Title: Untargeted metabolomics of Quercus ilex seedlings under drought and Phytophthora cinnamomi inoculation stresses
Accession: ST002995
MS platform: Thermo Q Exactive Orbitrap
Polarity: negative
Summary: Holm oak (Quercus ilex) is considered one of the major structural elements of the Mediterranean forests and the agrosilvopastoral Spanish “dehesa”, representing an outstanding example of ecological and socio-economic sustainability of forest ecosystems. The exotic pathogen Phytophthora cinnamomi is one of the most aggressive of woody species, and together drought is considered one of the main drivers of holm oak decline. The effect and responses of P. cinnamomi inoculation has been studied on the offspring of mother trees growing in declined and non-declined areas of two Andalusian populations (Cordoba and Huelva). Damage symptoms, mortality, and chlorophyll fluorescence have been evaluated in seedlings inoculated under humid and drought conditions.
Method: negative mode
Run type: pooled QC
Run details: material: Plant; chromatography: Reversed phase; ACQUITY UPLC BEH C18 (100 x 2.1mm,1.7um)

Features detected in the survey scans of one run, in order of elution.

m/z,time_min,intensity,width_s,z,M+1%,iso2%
78.959,7.43,2.1e6,3,-,-,-
535.275,7.43,1.9e6,4,1,25,-
599.213,7.43,1.5e6,3,1,46,-
551.213,7.43,1.1e6,8,1,30,-
569.223,7.43,9.8e5,3,-,-,-
223.097,7.43,8.7e5,3,-,-,-
527.249,7.43,8.0e5,5,1,38,-
489.234,7.44,1.5e6,4,1,26,-
333.137,7.45,1.3e6,3,1,18,-
565.249,7.45,9.2e5,3,-,-,-
613.286,7.45,1.5e6,3,1,39,-
594.156,7.46,1.6e6,3,1,42,-
507.247,7.46,1.3e6,3,1,26,-
149.045,7.46,8.2e5,6,-,-,-
545.200,7.47,7.0e6,3,1,24,6
461.203,7.47,7.0e6,3,1,29,-
579.175,7.47,6.3e6,3,1,35,11
483.200,7.47,4.5e6,3,1,21,33
293.088,7.47,2.9e6,3,1,16,-
510.217,7.47,2.5e6,3,-,-,-
565.159,7.47,1.9e6,3,1,33,18
629.205,7.47,1.8e6,3,1,32,-
613.188,7.47,1.3e6,4,1,23,-
507.239,7.47,1.2e6,3,-,-,-
481.171,7.47,1.0e6,3,-,-,-
233.085,7.47,2.9e6,3,1,9,6
489.268,7.47,1.2e6,4,-,-,-
101.024,7.48,9.8e5,162,-,-,-
421.280,7.48,9.5e5,4,1,25,-
405.285,7.48,4.2e6,5,1,22,-
570.357,7.48,1.1e6,7,-,-,-
717.370,7.48,8.1e5,2,1,40,-
617.317,7.49,1.9e6,5,1,38,-
581.260,7.49,1.4e6,3,1,37,-
255.160,7.49,1.4e6,3,1,17,-
575.270,7.49,1.3e6,4,1,33,-
643.278,7.49,8.3e5,3,1,49,-
367.116,7.49,7.7e5,3,-,-,-
551.250,7.49,4.8e6,3,1,29,7
647.328,7.49,3.6e6,2,1,34,11
115.921,7.49,2.2e6,2,-,-,-
291.121,7.49,2.0e6,3,1,20,-
473.273,7.49,1.4e6,5,1,25,-
633.349,7.50,5.4e6,2,1,37,9
373.150,7.50,3.1e6,3,1,19,-
441.138,7.50,1.3e6,3,1,21,-
597.292,7.50,1.0e6,4,-,-,-
445.244,7.50,6.5e6,3,1,27,-
537.234,7.50,2.9e6,3,1,30,-
513.231,7.50,2.5e6,3,1,29,11
509.239,7.50,1.9e6,3,1,33,-
685.380,7.50,1.0e6,3,1,41,-
611.307,7.50,1.0e6,3,-,-,-
585.364,7.50,7.7e5,2,-,-,-
393.226,7.51,1.9e6,2,1,20,-
567.244,7.51,1.6e6,3,1,40,-
637.341,7.51,1.4e6,8,1,37,-
565.249,7.51,1.4e6,3,1,33,-
315.076,7.51,1.3e6,3,-,-,-
389.080,7.51,1.3e6,3,1,15,-
321.093,7.51,7.6e6,3,1,16,3
569.354,7.51,3.5e6,9,-,-,-
305.077,7.51,1.9e6,3,1,14,-
283.095,7.51,1.5e6,3,1,15,-
655.333,7.52,4.2e6,3,1,40,10
112.982,7.52,2.7e6,10,-,-,-
479.156,7.52,2.2e6,3,1,27,-
411.069,7.52,1.6e6,3,1,21,-
297.077,7.52,1.1e6,3,1,18,-
383.063,7.52,7.8e5,3,-,-,-
593.130,7.53,1.4e6,3,1,36,-
507.223,7.53,1.2e6,3,1,30,55
505.208,7.53,7.7e5,3,1,34,-
228.160,7.54,1.2e6,3,-,-,-
91.004,7.54,4.2e6,4,-,-,-
531.244,7.55,8.1e5,5,-,-,-
78.959,7.56,2.3e6,12,-,-,-
577.286,7.57,4.9e6,4,1,34,7
645.274,7.57,1.1e6,4,1,33,-
539.249,7.58,1.9e6,4,1,25,-
611.307,7.58,1.7e6,3,1,38,-
459.224,7.58,1.4e6,3,1,23,-
547.239,7.58,1.2e6,3,1,25,-
164.957,7.58,7.0e6,9,-,-,-
589.211,7.58,2.9e6,4,1,29,8
795.287,7.58,1.1e6,5,1,42,15
569.260,7.58,9.7e5,4,1,40,-
91.004,7.59,4.1e6,3,-,-,-
505.229,7.59,5.5e6,3,1,23,-
405.285,7.60,3.8e6,5,1,27,-
483.223,7.60,8.1e5,6,1,27,-
749.133,7.60,2.3e6,3,1,34,11
573.216,7.60,7.9e5,3,1,32,-
613.192,7.61,3.8e6,3,1,33,9
755.161,7.61,1.1e6,3,1,45,-
461.239,7.61,2.0e6,3,1,22,-
479.213,7.61,1.3e6,3,1,22,-
501.161,7.61,9.1e5,3,1,30,-
569.354,7.62,3.8e6,4,1,26,7
225.113,7.62,2.5e6,3,1,14,-
